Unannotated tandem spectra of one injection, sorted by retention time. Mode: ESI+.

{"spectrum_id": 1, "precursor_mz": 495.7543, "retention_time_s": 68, "peaks": [[127.0561, 40], [127.0801, 6], [147.0496, 7], [155.0550, 100], [156.0546, 10], [195.0892, 6], [196.0917, 6], [226.0934, 6], [244.1131, 9], [252.1186, 16], [253.1183, 7], [321.6530, 6], [341.6565, 5], [349.1695, 5], [354.6875, 5], [359.6733, 6], [359.9599, 5], [366.6631, 5], [370.1891, 23], [370.6854, 9], [410.2158, 6], [418.7107, 26], [419.2182, 20], [419.7180, 13], [457.2523, 7], [459.9940, 6], [467.2365, 6], [495.7552, 6]]}

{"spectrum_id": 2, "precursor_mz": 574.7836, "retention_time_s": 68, "peaks": [[118.8933, 14], [126.0226, 16], [127.0556, 100], [128.0565, 22], [129.0679, 22], [130.0199, 13], [146.9847, 12], [155.0560, 91], [156.0789, 11], [244.1101, 52], [252.1166, 43], [299.1478, 11], [301.1432, 13], [342.1748, 12], [429.1905, 14], [449.2167, 16], [449.7163, 14], [480.2169, 13], [497.7468, 30], [498.2586, 30], [498.7502, 19], [504.7663, 12], [509.1887, 17], [510.1850, 13], [543.2863, 12], [544.2866, 19], [561.2756, 15], [574.7838, 33]]}

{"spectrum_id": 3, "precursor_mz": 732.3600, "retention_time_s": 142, "peaks": [[110.0366, 17], [195.0954, 17], [213.1009, 17], [274.0747, 16], [317.1644, 15], [332.1438, 16], [359.2512, 17], [391.0536, 21], [472.2087, 18], [478.7282, 17], [487.7642, 35], [491.1953, 54], [491.2975, 19], [492.1972, 17], [532.7366, 16], [546.7721, 20], [546.9860, 16], [547.2045, 17], [555.7791, 21], [559.7900, 16], [588.2502, 27], [593.2419, 17], [602.8922, 16], [611.8234, 19], [624.3668, 16], [681.3491, 18], [730.3917, 27], [732.3641, 100]]}

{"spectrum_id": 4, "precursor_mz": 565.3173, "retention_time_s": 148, "peaks": [[90.8871, 20], [129.0745, 27], [186.0982, 33], [197.0711, 28], [198.1017, 27], [211.1264, 46], [233.0700, 24], [244.1120, 61], [321.1801, 41], [322.1665, 25], [339.1908, 100], [347.6892, 29], [372.9904, 21], [391.2219, 21], [396.2195, 82], [396.7119, 41], [419.2276, 27], [436.2426, 21], [451.2649, 43], [458.1965, 20], [477.2700, 23], [501.2663, 24], [506.2840, 27], [548.3090, 32], [549.3175, 36], [556.3138, 33], [556.8118, 29], [557.8043, 25]]}

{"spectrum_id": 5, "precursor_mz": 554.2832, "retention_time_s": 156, "peaks": [[84.0419, 16], [106.0148, 17], [116.0355, 24], [189.0608, 16], [213.1032, 49], [214.0981, 18], [215.1195, 34], [228.1127, 29], [230.0948, 21], [245.1291, 16], [267.1618, 16], [278.1043, 22], [346.1763, 16], [353.6846, 16], [359.1040, 17], [363.1085, 17], [376.0449, 20], [376.6581, 16], [392.0997, 16], [418.1860, 17], [440.2310, 16], [457.7411, 16], [504.1855, 17], [505.7532, 16], [538.2286, 24], [539.3150, 17], [548.8189, 16], [554.2842, 100]]}

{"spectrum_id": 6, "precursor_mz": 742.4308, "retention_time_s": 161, "peaks": [[155.0522, 16], [183.1283, 25], [183.1724, 16], [187.0820, 20], [211.1212, 100], [223.0871, 28], [266.1318, 20], [271.1248, 20], [275.8791, 17], [279.1214, 17], [282.1988, 24], [285.1488, 18], [310.2004, 82], [312.1432, 59], [423.2882, 17], [425.2292, 46], [444.2196, 16], [447.2121, 24], [524.3032, 76], [525.3134, 18], [528.2586, 17], [528.3376, 44], [544.2702, 21], [545.2670, 18], [628.2574, 22], [738.3810, 25], [739.3800, 21], [740.3851, 22]]}

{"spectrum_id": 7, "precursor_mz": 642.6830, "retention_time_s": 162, "peaks": [[62.9670, 16], [86.0600, 26], [147.0641, 17], [199.1577, 100], [200.1621, 28], [203.0815, 40], [204.0620, 16], [208.0990, 16], [213.0991, 17], [227.1577, 24], [229.1358, 26], [230.0960, 20], [275.1432, 19], [284.1888, 24], [290.1085, 17], [299.0894, 17], [299.1685, 23], [302.1253, 23], [330.1974, 16], [373.1402, 16], [407.2058, 18], [415.2115, 21], [464.2249, 18], [475.8661, 17], [523.7903, 18], [591.6984, 26], [625.3010, 16], [640.9924, 16]]}

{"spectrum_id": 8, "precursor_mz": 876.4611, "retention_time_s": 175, "peaks": [[138.0251, 14], [155.0149, 12], [157.1114, 12], [182.0653, 10], [204.0625, 12], [215.1150, 11], [219.0726, 13], [242.1345, 11], [242.1717, 12], [245.1136, 11], [254.0902, 11], [286.1196, 14], [301.1419, 11], [329.1359, 11], [350.8824, 11], [380.2200, 14], [406.1910, 11], [427.2064, 11], [438.2247, 23], [439.2295, 27], [439.2619, 13], [527.2581, 13], [554.2954, 13], [582.2532, 12], [632.3319, 57], [633.3325, 21], [634.3256, 14], [876.4553, 100]]}

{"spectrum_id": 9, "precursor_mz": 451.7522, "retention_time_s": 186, "peaks": [[86.0571, 14], [110.0361, 15], [117.0315, 13], [119.0190, 10], [120.0490, 19], [128.0782, 20], [129.0736, 17], [136.0451, 14], [156.8099, 10], [173.0593, 11], [173.1053, 100], [186.9616, 10], [195.0897, 11], [199.1596, 19], [201.1014, 17], [227.0989, 11], [237.1187, 24], [254.1419, 33], [284.1557, 10], [302.1575, 38], [304.1613, 10], [320.1934, 12], [328.6816, 13], [351.6855, 26], [373.2272, 12], [384.1928, 16], [401.2159, 31], [402.2278, 13]]}

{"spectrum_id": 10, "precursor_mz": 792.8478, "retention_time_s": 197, "peaks": [[113.0434, 6], [126.0265, 6], [138.0252, 12], [180.0695, 6], [185.1285, 9], [187.0488, 6], [219.1286, 6], [229.1353, 100], [230.1369, 15], [263.1206, 15], [264.1179, 6], [320.1276, 6], [323.1475, 6], [325.1483, 6], [340.1432, 10], [340.2578, 7], [363.1390, 6], [455.1656, 15], [456.1704, 8], [460.1860, 6], [559.2228, 8], [584.2212, 7], [630.3567, 6], [666.2761, 6], [699.2477, 12], [773.3018, 7], [773.3463, 7], [787.3597, 7]]}

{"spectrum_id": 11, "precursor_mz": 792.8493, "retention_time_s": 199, "peaks": [[102.0210, 18], [129.0671, 17], [136.0583, 17], [169.0666, 16], [175.0834, 16], [213.1078, 15], [216.0786, 34], [229.1349, 100], [230.1367, 16], [248.0589, 16], [263.1222, 16], [340.1290, 15], [342.1750, 17], [360.6808, 17], [428.2594, 18], [455.1792, 25], [497.2635, 18], [527.3043, 16], [541.5784, 15], [552.2899, 16], [562.6205, 16], [616.3458, 17], [617.2790, 18], [625.3708, 16], [653.2659, 16], [663.3087, 15], [694.2003, 19], [790.5062, 19]]}

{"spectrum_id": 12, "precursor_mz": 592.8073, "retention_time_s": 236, "peaks": [[66.0000, 19], [86.0170, 21], [86.0584, 21], [104.0157, 22], [105.0255, 23], [110.0354, 43], [115.0160, 19], [129.0726, 25], [173.1019, 21], [183.1212, 25], [217.1174, 100], [225.1496, 20], [231.0745, 28], [243.1380, 21], [268.1441, 22], [270.0912, 19], [313.6653, 19], [324.0951, 19], [344.1652, 21], [354.2046, 19], [361.8182, 20], [398.6934, 21], [398.7291, 20], [484.7274, 22], [512.7488, 21], [513.7473, 22], [523.7809, 22], [536.3075, 21]]}

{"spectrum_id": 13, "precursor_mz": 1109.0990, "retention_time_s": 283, "peaks": [[188.0862, 7], [230.0929, 11], [261.1037, 9], [296.0988, 8], [308.9231, 8], [328.0982, 10], [337.0932, 8], [337.1187, 11], [341.1460, 10], [341.1863, 9], [346.1247, 8], [353.0309, 8], [353.9391, 10], [358.1632, 100], [359.1648, 25], [438.2022, 8], [454.3196, 10], [470.7195, 11], [471.2532, 23], [472.2691, 10], [521.1593, 9], [631.7501, 9], [664.3533, 10], [753.9600, 9], [876.5789, 9], [899.6711, 8], [957.8046, 8], [975.8473, 10]]}

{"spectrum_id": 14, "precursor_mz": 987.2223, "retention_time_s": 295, "peaks": [[130.0766, 5], [212.0771, 4], [213.0875, 6], [243.9480, 5], [325.1091, 4], [341.1324, 8], [342.1382, 5], [358.0052, 5], [358.1610, 100], [359.1664, 19], [360.1643, 8], [385.9323, 5], [437.1861, 6], [453.1849, 5], [456.2456, 5], [471.2471, 17], [472.3125, 5], [490.2755, 6], [574.2826, 8], [575.1951, 4], [697.3832, 5], [791.9600, 5], [814.5637, 4], [923.0357, 5], [927.4359, 4], [947.4909, 5], [971.1028, 4], [985.2636, 5]]}

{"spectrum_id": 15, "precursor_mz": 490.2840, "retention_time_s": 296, "peaks": [[86.0586, 6], [104.0723, 5], [111.0836, 5], [119.0543, 20], [121.9459, 5], [124.9760, 6], [135.0558, 6], [146.9543, 6], [184.0501, 100], [184.0904, 7], [185.0519, 5], [258.0863, 5], [269.0402, 7], [294.8617, 5], [308.0187, 5], [311.2582, 5], [337.1844, 5], [341.9358, 5], [343.1795, 5], [359.2060, 5], [371.2033, 6], [389.1727, 5], [431.2070, 16], [432.2104, 5], [432.3128, 6], [433.2144, 6], [434.0879, 5], [488.1388, 5]]}

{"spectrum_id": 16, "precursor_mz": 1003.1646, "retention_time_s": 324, "peaks": [[104.0710, 6], [184.0490, 8], [339.2717, 12], [408.7635, 7], [423.2180, 7], [447.1909, 7], [449.7590, 8], [460.2798, 7], [480.3073, 7], [496.3329, 26], [497.3300, 7], [498.4307, 7], [518.3146, 100], [518.9333, 10], [519.3192, 33], [520.3190, 12], [521.5951, 6], [522.3472, 64], [523.3502, 27], [524.3591, 7], [525.3019, 6], [534.3005, 12], [545.3317, 14], [728.5251, 7], [812.7941, 7], [845.8648, 7], [991.6718, 11], [1000.8262, 7]]}

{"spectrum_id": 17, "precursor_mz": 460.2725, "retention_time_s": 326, "peaks": [[86.0557, 12], [98.9471, 16], [120.9379, 24], [140.0391, 10], [145.9690, 10], [147.0496, 17], [147.0834, 12], [176.9695, 44], [178.9666, 16], [181.0928, 14], [194.9815, 17], [195.0731, 11], [270.2775, 13], [287.0621, 15], [296.9306, 11], [331.2023, 12], [357.1854, 11], [370.1469, 13], [399.2177, 11], [400.2153, 13], [401.2739, 10], [417.2283, 100], [417.2794, 15], [417.3897, 16], [418.2343, 34], [418.3081, 12], [419.2438, 10], [420.1928, 11]]}

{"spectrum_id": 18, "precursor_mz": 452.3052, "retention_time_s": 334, "peaks": [[84.0412, 8], [98.9480, 9], [107.0609, 10], [123.9832, 6], [134.9471, 7], [141.8377, 8], [154.9836, 14], [175.1199, 5], [190.9325, 9], [197.0746, 6], [197.1025, 6], [226.1380, 7], [226.9130, 5], [230.1349, 6], [256.2432, 7], [280.2839, 100], [281.2857, 43], [282.2928, 14], [297.3347, 6], [298.2970, 26], [299.2925, 7], [300.2936, 6], [313.2532, 6], [356.1863, 5], [378.2564, 11], [379.2687, 7], [433.2925, 7], [434.2968, 7]]}

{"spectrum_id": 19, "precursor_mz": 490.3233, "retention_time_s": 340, "peaks": [[76.9977, 8], [81.0298, 14], [81.8719, 9], [84.0402, 10], [96.0468, 15], [97.0670, 9], [98.9494, 8], [104.0739, 9], [107.0531, 8], [109.0641, 24], [122.0646, 15], [135.0863, 9], [154.9852, 23], [163.0845, 10], [175.1307, 8], [184.0520, 7], [206.1640, 9], [220.0567, 9], [228.9665, 8], [253.0836, 8], [262.2348, 12], [318.3038, 100], [319.3040, 38], [319.3625, 8], [336.3134, 43], [337.3115, 11], [416.2848, 12], [490.3189, 19]]}

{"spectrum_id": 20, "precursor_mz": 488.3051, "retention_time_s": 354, "peaks": [[68.9111, 5], [99.0065, 4], [101.9929, 4], [107.0549, 4], [120.9355, 12], [140.0368, 7], [145.9700, 6], [154.9458, 5], [154.9829, 4], [176.9680, 39], [177.9733, 5], [183.1267, 5], [184.1937, 4], [194.9786, 16], [220.0213, 4], [226.2310, 8], [243.2219, 5], [245.2477, 4], [291.1898, 6], [356.9978, 6], [427.2445, 8], [428.2498, 8], [429.2529, 5], [445.2593, 100], [446.2625, 25], [446.3087, 4], [447.2625, 11], [461.2202, 5]]}

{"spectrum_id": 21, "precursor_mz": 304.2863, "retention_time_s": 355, "peaks": [[80.0104, 26], [81.0103, 8], [107.0384, 9], [108.0261, 8], [113.0287, 7], [132.9681, 5], [136.9109, 6], [163.9075, 8], [171.0787, 6], [172.9249, 8], [184.0453, 5], [190.9026, 7], [190.9603, 8], [216.0815, 6], [217.1729, 5], [221.8595, 6], [226.1234, 7], [241.1952, 6], [304.2865, 100]]}

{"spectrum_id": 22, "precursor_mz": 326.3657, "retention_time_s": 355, "peaks": [[71.0474, 3], [84.0201, 4], [95.0440, 4], [95.9165, 3], [97.0357, 3], [98.0629, 3], [108.0468, 4], [114.0712, 5], [114.0967, 5], [134.0779, 3], [137.1040, 2], [156.9396, 2], [175.0833, 3], [184.1847, 8], [185.1854, 3], [186.1993, 53], [186.2328, 3], [187.2021, 10], [193.1977, 3], [203.8362, 2], [227.0362, 4], [238.0929, 3], [263.8384, 2], [274.9717, 4], [286.2981, 3], [324.2422, 2], [324.3102, 2], [326.3640, 100]]}

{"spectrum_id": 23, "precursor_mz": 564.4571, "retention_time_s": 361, "peaks": [[88.0362, 31], [102.0631, 12], [105.0357, 11], [135.0536, 16], [140.0204, 17], [147.0208, 12], [182.0977, 16], [184.0507, 29], [209.0567, 13], [265.1248, 28], [270.2637, 58], [270.3060, 23], [271.2636, 63], [272.2682, 12], [277.1618, 47], [282.2639, 20], [288.2694, 13], [310.2104, 16], [310.3020, 13], [318.1282, 17], [320.9998, 13], [321.1933, 47], [323.1905, 12], [383.1644, 14], [383.2539, 14], [449.2303, 12], [561.4913, 12], [564.4594, 100]]}

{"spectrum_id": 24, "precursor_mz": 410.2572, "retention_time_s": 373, "peaks": [[44.9867, 10], [86.0539, 11], [95.0691, 12], [98.9489, 58], [100.9553, 12], [109.0679, 23], [114.0647, 12], [119.0559, 24], [123.0843, 21], [124.9661, 11], [137.1072, 12], [137.1295, 14], [151.1184, 12], [154.9828, 100], [172.9927, 10], [186.8557, 12], [193.1340, 14], [196.9575, 12], [217.1113, 11], [239.2199, 13], [256.2402, 12], [264.2473, 13], [270.2055, 15], [311.2721, 11], [313.2394, 13], [348.1469, 10], [363.2184, 12], [408.4097, 11]]}

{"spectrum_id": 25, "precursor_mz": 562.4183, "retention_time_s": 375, "peaks": [[86.0557, 15], [104.0733, 55], [124.9690, 15], [157.9474, 15], [181.0018, 12], [184.0483, 100], [199.0817, 16], [217.0761, 12], [265.1249, 12], [265.1476, 17], [270.2618, 67], [271.2686, 24], [277.1417, 15], [282.2695, 28], [299.2946, 19], [310.2977, 12], [311.1738, 14], [311.3000, 12], [316.3115, 12], [379.2360, 13], [406.3432, 13], [463.2057, 13], [507.3598, 13], [537.4497, 12], [559.5052, 29], [560.5168, 25], [560.6130, 12], [562.4135, 20]]}

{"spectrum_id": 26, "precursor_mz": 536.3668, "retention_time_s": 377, "peaks": [[90.0210, 20], [95.0480, 22], [103.0218, 21], [109.0718, 25], [142.0276, 21], [154.9831, 26], [176.9693, 36], [184.0429, 21], [194.9823, 26], [200.0167, 23], [264.2519, 77], [265.2680, 27], [271.2693, 21], [282.1424, 21], [282.2607, 53], [283.2608, 21], [284.2786, 53], [303.2923, 22], [349.2168, 22], [364.3494, 56], [365.9256, 24], [395.3434, 100], [396.3446, 44], [396.4388, 23], [443.2361, 35], [493.5301, 21], [494.5379, 21], [521.5505, 22]]}

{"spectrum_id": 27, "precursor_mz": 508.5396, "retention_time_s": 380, "peaks": [[101.0233, 7], [113.0267, 10], [116.0744, 6], [133.0853, 6], [154.9807, 6], [155.1193, 6], [159.0918, 6], [163.1221, 6], [170.9541, 6], [184.0430, 8], [239.1313, 7], [242.2713, 6], [255.2124, 6], [256.2486, 22], [270.3010, 7], [271.3054, 6], [284.2787, 9], [332.7969, 6], [341.1980, 7], [341.2856, 6], [344.3486, 7], [369.3182, 7], [469.3196, 6], [478.7509, 6], [491.3205, 8], [505.3481, 6], [506.5197, 8], [508.5410, 100]]}

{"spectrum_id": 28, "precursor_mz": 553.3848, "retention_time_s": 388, "peaks": [[109.0310, 12], [110.0372, 7], [133.0575, 9], [133.9513, 6], [140.8899, 8], [153.0258, 7], [181.0291, 19], [184.0529, 7], [199.1429, 7], [225.0275, 10], [250.1004, 6], [263.1723, 8], [268.2908, 6], [311.8794, 6], [312.1614, 6], [313.1662, 100], [313.2271, 6], [314.1700, 34], [314.2114, 7], [315.1668, 6], [369.3225, 8], [371.3452, 6], [405.2222, 6], [505.2042, 6], [534.3891, 6], [550.6224, 39], [551.6271, 23], [553.3812, 42]]}

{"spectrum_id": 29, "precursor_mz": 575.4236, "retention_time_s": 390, "peaks": [[64.9427, 6], [104.0737, 5], [109.0677, 7], [135.8751, 7], [174.1454, 5], [181.0198, 6], [184.0488, 10], [184.9608, 6], [190.1040, 5], [199.0195, 5], [218.0910, 5], [232.0513, 5], [252.7231, 5], [259.1446, 6], [288.1816, 5], [298.2970, 17], [299.2951, 11], [304.1858, 5], [316.1456, 5], [345.2007, 5], [351.1742, 12], [369.3137, 6], [383.4368, 5], [463.2938, 32], [464.2949, 7], [465.3020, 8], [499.1900, 5], [575.4222, 100]]}

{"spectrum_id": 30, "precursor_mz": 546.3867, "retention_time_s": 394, "peaks": [[97.0650, 10], [98.9491, 10], [105.0377, 11], [107.0178, 16], [109.0308, 10], [109.0706, 10], [119.0510, 19], [122.0733, 10], [125.9060, 12], [141.9935, 20], [152.0537, 10], [154.9828, 10], [184.0480, 11], [250.2363, 10], [276.2509, 17], [305.1217, 19], [344.3295, 11], [351.2175, 10], [374.2700, 10], [374.3277, 10], [374.3671, 100], [375.3683, 35], [392.3781, 47], [393.3784, 23], [472.3552, 16], [486.2739, 11], [528.3677, 29], [546.3851, 25]]}

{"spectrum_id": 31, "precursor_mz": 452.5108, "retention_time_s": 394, "peaks": [[88.0374, 11], [97.0650, 14], [103.0418, 15], [113.1005, 12], [124.9862, 13], [134.0778, 12], [138.9846, 11], [174.9702, 13], [178.2200, 10], [187.0174, 16], [196.0602, 13], [198.1983, 11], [198.9297, 11], [200.1795, 12], [213.1803, 13], [214.2295, 12], [226.2318, 20], [227.1559, 12], [230.2317, 12], [254.2076, 12], [254.2684, 21], [255.2674, 11], [282.2956, 21], [315.1530, 11], [339.2908, 11], [393.1950, 10], [436.4783, 18], [452.5110, 100]]}

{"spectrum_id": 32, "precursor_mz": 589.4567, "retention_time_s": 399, "peaks": [[104.0741, 22], [104.9625, 17], [132.0778, 14], [133.9905, 12], [137.1049, 14], [138.0254, 15], [161.1018, 13], [165.0245, 15], [184.0499, 27], [191.1556, 12], [233.1341, 12], [239.1342, 15], [250.0912, 15], [264.2457, 15], [268.2487, 15], [271.1055, 15], [279.2512, 13], [310.3053, 16], [313.2609, 13], [325.3137, 14], [327.2349, 14], [409.3672, 25], [494.5421, 13], [527.4781, 15], [551.4993, 14], [586.5143, 43], [587.5460, 100], [587.6248, 14]]}

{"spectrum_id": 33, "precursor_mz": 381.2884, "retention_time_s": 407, "peaks": [[107.0138, 40], [109.0656, 88], [122.0098, 75], [138.9731, 57], [154.0957, 52], [198.0812, 49], [226.2343, 42], [232.0517, 24], [235.0779, 63], [239.2173, 57], [240.2454, 35], [242.2685, 100], [249.2023, 42], [251.0858, 27], [262.1138, 45], [280.0558, 46], [294.3026, 65], [337.1886, 54], [340.4014, 32], [361.1307, 47]]}

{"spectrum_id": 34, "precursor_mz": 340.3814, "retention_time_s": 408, "peaks": [[95.0499, 15], [105.0033, 14], [224.7565, 11], [235.0932, 15], [251.0795, 8], [256.1198, 8], [277.1919, 7], [282.2961, 11], [284.3071, 7], [296.3148, 7], [297.1512, 12], [308.6965, 10], [311.8060, 7], [325.3102, 8], [338.1457, 14], [340.3815, 100]]}

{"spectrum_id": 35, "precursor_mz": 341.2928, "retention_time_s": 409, "peaks": [[47.0340, 64], [93.0307, 58], [98.9690, 87], [107.0508, 66], [117.0618, 100], [119.0517, 66], [164.0476, 60], [166.9379, 45], [209.0898, 85], [229.1080, 70], [236.0879, 66], [283.1416, 72], [284.2835, 78], [297.1400, 60], [298.1518, 55]]}

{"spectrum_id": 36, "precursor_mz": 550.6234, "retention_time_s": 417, "peaks": [[124.0233, 9], [153.0213, 7], [163.0991, 5], [167.9954, 5], [225.0246, 5], [251.1045, 5], [255.1533, 6], [256.2430, 6], [264.2508, 7], [266.2591, 6], [278.2652, 5], [284.2701, 5], [298.3322, 6], [307.0916, 6], [313.1666, 27], [313.8136, 6], [323.1299, 6], [339.3346, 7], [358.9915, 5], [387.2732, 6], [433.1940, 5], [495.5608, 5], [508.5358, 14], [534.5555, 6], [535.5488, 5], [547.4327, 5], [547.5645, 6], [550.6240, 100]]}

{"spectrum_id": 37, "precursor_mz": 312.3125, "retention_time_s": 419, "peaks": [[88.0392, 17], [102.0571, 12], [106.0327, 10], [108.0137, 12], [110.1342, 6], [130.0358, 11], [150.0377, 15], [173.0661, 12], [174.0405, 6], [176.0370, 6], [181.0581, 11], [186.0766, 11], [204.1144, 6], [205.0813, 7], [213.0905, 8], [231.1225, 10], [240.1188, 10], [253.1469, 13], [254.1190, 11], [255.1097, 12], [256.0972, 10], [256.2722, 15], [256.7371, 7], [268.0857, 10], [270.2613, 10], [272.1348, 19], [297.1261, 12], [312.3126, 100]]}

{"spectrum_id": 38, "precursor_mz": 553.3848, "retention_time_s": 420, "peaks": [[147.0882, 7], [207.1536, 6], [228.2149, 7], [234.0880, 7], [236.1060, 6], [252.2493, 6], [264.2499, 11], [267.2465, 6], [271.2998, 7], [282.2567, 13], [288.2052, 7], [290.1898, 7], [296.2870, 7], [298.3484, 7], [311.2779, 7], [313.1671, 39], [339.3417, 6], [388.1654, 7], [464.5033, 6], [478.6760, 8], [480.5002, 7], [481.3546, 7], [494.5558, 9], [508.5377, 13], [550.6229, 100], [550.6897, 14], [551.6282, 64], [553.3920, 14]]}

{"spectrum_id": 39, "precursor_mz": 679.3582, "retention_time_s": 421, "peaks": [[184.0510, 76], [219.1899, 14], [271.1908, 21], [279.1008, 20], [280.1024, 16], [291.2229, 15], [335.1637, 16], [336.1596, 25], [379.0379, 13], [453.1091, 29], [494.5541, 13], [495.2519, 16], [509.1788, 100], [510.1773, 27], [511.1823, 15], [551.3214, 28], [565.2440, 46], [566.2536, 19], [599.5468, 14], [607.3813, 17], [608.4005, 23], [609.3981, 15], [621.3087, 48], [622.3063, 33], [643.2832, 32], [643.3809, 14], [663.4518, 14], [667.1883, 14]]}

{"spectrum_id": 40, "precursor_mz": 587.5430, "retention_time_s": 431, "peaks": [[104.0982, 5], [104.9949, 7], [105.0723, 9], [110.0381, 6], [111.0270, 6], [124.9727, 7], [149.0674, 6], [165.0217, 5], [166.0885, 5], [210.2065, 5], [220.9925, 7], [240.0863, 8], [249.1579, 7], [264.2556, 5], [281.2843, 8], [293.1639, 5], [299.2819, 5], [309.2585, 5], [325.2343, 5], [421.2017, 5], [451.1987, 6], [475.3010, 5], [480.5086, 5], [527.3427, 14], [527.4590, 7], [528.3752, 7], [545.3039, 6], [587.5450, 100]]}

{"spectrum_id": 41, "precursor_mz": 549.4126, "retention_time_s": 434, "peaks": [[87.0087, 61], [88.0096, 54], [89.0206, 100], [98.0651, 48], [106.0513, 59], [117.0555, 45], [144.0490, 54], [149.0313, 44], [166.0607, 56], [176.0426, 53], [177.1153, 48], [179.0815, 51], [197.2009, 44], [211.0467, 55], [233.1555, 47], [239.0452, 43], [260.1510, 52], [264.2511, 45], [265.1442, 49], [282.2683, 52], [336.2513, 62], [353.2025, 45], [382.7410, 45], [448.3530, 51], [479.2600, 44], [499.4769, 44], [508.5249, 61], [546.3719, 50]]}

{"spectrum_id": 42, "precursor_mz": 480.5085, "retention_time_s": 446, "peaks": [[96.0451, 60], [119.0604, 70], [156.9372, 63], [167.1178, 65], [172.9642, 47], [182.8874, 51], [184.8636, 46], [206.8792, 49], [214.2356, 69], [215.2086, 51], [227.0034, 49], [228.2126, 100], [242.2690, 61], [256.2450, 55], [271.1872, 50], [284.2822, 51], [285.2833, 52], [326.3292, 65], [337.2505, 49], [338.0958, 53], [354.3622, 63], [359.1649, 66], [390.8849, 51], [421.1841, 67], [423.8443, 58], [436.4774, 52], [461.1806, 57], [464.5252, 53]]}

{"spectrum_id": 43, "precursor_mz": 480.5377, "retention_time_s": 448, "peaks": [[88.0431, 22], [98.9590, 21], [102.0591, 18], [121.0341, 17], [133.9857, 17], [140.1167, 26], [158.9360, 18], [200.1232, 19], [227.0330, 16], [228.2151, 20], [229.2181, 17], [252.9190, 20], [254.2709, 15], [256.2460, 20], [258.2682, 18], [262.0393, 18], [284.2798, 15], [286.2912, 15], [286.9778, 18], [292.0791, 15], [312.3076, 16], [336.2321, 16], [337.0849, 27], [341.2853, 18], [421.1917, 17], [423.2096, 17], [470.3527, 15], [480.5446, 100]]}

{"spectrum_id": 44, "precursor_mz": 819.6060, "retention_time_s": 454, "peaks": [[60.9488, 6], [83.0439, 6], [86.0574, 8], [105.0805, 9], [124.9671, 8], [136.0072, 6], [137.1086, 6], [184.0500, 100], [185.0534, 20], [258.2523, 7], [266.1294, 6], [274.0657, 6], [366.1340, 6], [367.3104, 6], [382.2268, 6], [492.9422, 8], [498.5458, 6], [578.2499, 6], [633.3596, 6], [694.4877, 7], [761.5550, 6], [762.5562, 6], [763.5563, 8], [764.4818, 6], [764.6962, 6], [799.0126, 6], [816.5640, 6], [819.6129, 6]]}

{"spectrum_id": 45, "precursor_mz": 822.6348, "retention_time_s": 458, "peaks": [[86.0595, 13], [94.9529, 12], [98.9472, 9], [104.0172, 13], [106.1372, 13], [138.0253, 12], [142.0015, 11], [143.0887, 10], [184.0507, 100], [204.0691, 12], [226.8805, 12], [287.2612, 9], [408.2215, 11], [410.8405, 10], [422.0617, 10], [478.3459, 13], [499.1726, 10], [521.0554, 10], [524.3961, 11], [592.2744, 10], [605.5460, 10], [637.5617, 12], [646.2683, 11], [667.4986, 10], [708.7162, 12], [710.8983, 11], [726.7275, 10], [820.5038, 11]]}

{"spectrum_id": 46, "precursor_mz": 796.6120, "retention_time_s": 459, "peaks": [[84.9084, 9], [145.9691, 10], [148.0811, 10], [162.1887, 12], [169.1674, 11], [183.9807, 13], [184.0498, 100], [185.0448, 13], [185.1097, 11], [186.0605, 10], [206.0820, 10], [219.1552, 14], [464.3022, 11], [477.2073, 9], [499.8434, 9], [504.3379, 9], [527.3317, 11], [540.2053, 10], [556.4933, 9], [570.2285, 9], [576.4927, 9], [582.9353, 14], [640.8518, 10], [659.5766, 11], [678.7211, 11], [700.7894, 10], [794.5677, 11], [796.6130, 13]]}

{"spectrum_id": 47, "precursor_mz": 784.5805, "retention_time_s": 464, "peaks": [[86.0576, 10], [120.0544, 9], [124.9691, 10], [157.1065, 10], [184.0506, 100], [185.0569, 17], [241.0964, 9], [256.1513, 8], [271.0888, 7], [310.1334, 7], [356.1306, 7], [384.9136, 8], [407.0452, 7], [415.2361, 8], [454.1927, 10], [459.2654, 9], [493.7859, 8], [502.0189, 7], [515.4478, 9], [519.8986, 8], [544.8076, 8], [602.5311, 9], [603.5204, 8], [608.0480, 8], [615.8030, 8], [682.7770, 7], [734.9387, 8], [759.1108, 8]]}

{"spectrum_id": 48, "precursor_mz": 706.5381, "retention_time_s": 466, "peaks": [[46.9098, 7], [129.0693, 8], [173.0398, 7], [184.0500, 100], [185.0490, 8], [186.8313, 9], [187.1167, 9], [252.8780, 8], [271.1870, 8], [342.2042, 8], [366.1608, 8], [422.9930, 10], [429.4736, 9], [464.3062, 10], [465.8324, 12], [524.8326, 7], [525.7120, 11], [531.9430, 8], [543.8195, 7], [543.8520, 8], [547.2090, 8], [566.7395, 7], [576.8122, 8], [587.1374, 8], [588.8197, 8], [609.1266, 8], [616.7256, 7], [654.0178, 8]]}

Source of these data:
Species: Homo sapiens
Instrument: maXis
Preparation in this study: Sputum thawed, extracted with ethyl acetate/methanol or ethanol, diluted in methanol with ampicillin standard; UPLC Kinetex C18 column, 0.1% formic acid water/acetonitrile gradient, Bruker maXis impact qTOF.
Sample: material: sputum; method: C18 reversed-phase, positive ESI, maXis qTOF
Study: Cross Sectional CF Sputum Samples
Accession: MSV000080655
